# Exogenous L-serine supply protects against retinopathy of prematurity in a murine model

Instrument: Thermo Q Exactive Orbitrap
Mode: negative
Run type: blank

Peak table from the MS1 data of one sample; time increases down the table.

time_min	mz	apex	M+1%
2.93	252.0723	3.8e4	-
2.93	277.1436	3.4e4	-
2.93	163.1115	2.9e4	-
2.93	130.9298	2.7e4	-
2.93	299.2008	2.6e4	-
2.93	447.1336	2.4e4	-
2.93	134.8634	2.2e4	-
2.93	277.0006	2.1e4	-
2.93	85.9983	2.0e4	-
2.93	248.9576	2.0e4	-
2.93	225.1848	1.9e4	-
2.93	449.1488	1.8e4	-
2.93	69.8995	1.7e4	-
2.93	96.9343	1.5e4	-
2.93	235.9741	1.4e4	-
2.93	144.0474	1.3e4	-
2.93	132.9279	1.2e4	-
2.96	467.1402	3.7e4	-
2.96	135.9882	2.6e4	-
2.96	249.1485	2.5e4	-
2.96	295.1541	2.5e4	-
2.96	221.7997	2.4e4	-
2.96	271.2270	2.4e4	-
2.96	208.9262	2.1e4	-
2.96	99.0010	1.6e4	-
2.99	248.0789	3.0e4	-
2.99	356.1706	2.5e4	-
2.99	207.1378	2.5e4	-
2.99	84.4676	2.0e4	-
2.99	241.1798	1.7e4	-
2.99	319.1540	1.5e4	-
2.99	93.0194	1.2e4	-
2.99	108.0464	1.0e4	-
3.01	225.1233	4.0e4	-
3.01	138.0182	2.1e4	-
3.03	134.0056	2.6e4	-
3.03	166.9770	2.4e4	-
3.03	246.9342	2.2e4	-
3.03	241.0712	1.2e4	-
3.06	271.9621	2.4e4	-
3.06	271.9538	2.3e4	-
3.06	258.9200	1.5e4	-
3.08	187.1325	1.8e4	-
3.08	235.0726	1.3e4	-
3.08	183.0298	1.1e4	-
3.08	91.0129	1.0e4	-
3.08	115.9383	1.0e4	-
3.10	94.9628	3.5e4	-
3.10	261.0482	3.4e4	-
3.10	349.9808	2.8e4	-
3.10	351.9789	2.4e4	-
3.10	132.0309	1.2e4	-
3.10	117.9273	1.2e4	-
3.10	211.0805	1.1e4	-
3.10	283.1772	9.0e3	-
3.12	107.0555	3.7e4	-
3.12	68.9945	3.3e4	-
3.12	173.0237	1.9e4	-
3.12	150.0077	1.8e4	-
3.12	83.0378	1.6e4	-
3.12	150.9964	1.4e4	-
3.12	73.0282	1.4e4	-
3.12	311.2946	1.2e4	-
3.12	573.8908	1.1e4	-
3.14	94.9963	4.1e4	-
3.14	315.1956	2.4e4	-
3.14	135.9437	1.7e4	-
3.17	120.0315	9.8e3	-
3.19	109.9406	2.2e4	-
3.19	217.0913	1.4e4	-
3.19	327.1898	1.4e4	-
3.19	85.0031	1.3e4	-
3.19	255.1586	1.2e4	-
3.21	241.9774	2.5e4	-
3.21	83.0101	2.2e4	-
3.21	116.9582	1.8e4	-
3.21	221.1032	1.5e4	-
3.21	166.0971	1.1e4	-
3.23	318.8680	2.0e4	-
3.23	177.0907	1.6e4	-
3.23	166.0801	7.6e3	-
3.25	241.9950	3.0e4	-
3.25	221.0808	2.0e4	-
3.25	226.0915	1.3e4	-
3.25	69.8999	8.9e3	-
3.28	96.0191	1.7e4	-
3.28	202.1085	1.6e4	-
3.28	242.0784	8.1e3	-
3.30	205.8659	3.6e4	-
3.30	197.9659	3.5e4	-
3.30	84.4670	1.9e4	-
3.30	78.3647	1.7e4	-
3.30	87.0439	1.7e4	-
3.30	105.0320	1.6e4	-
3.30	173.1169	1.5e4	-
3.30	233.9183	1.5e4	-
3.30	217.1082	1.5e4	-
3.30	228.0992	1.5e4	-
3.30	279.1102	1.4e4	-
3.30	147.0742	1.3e4	-
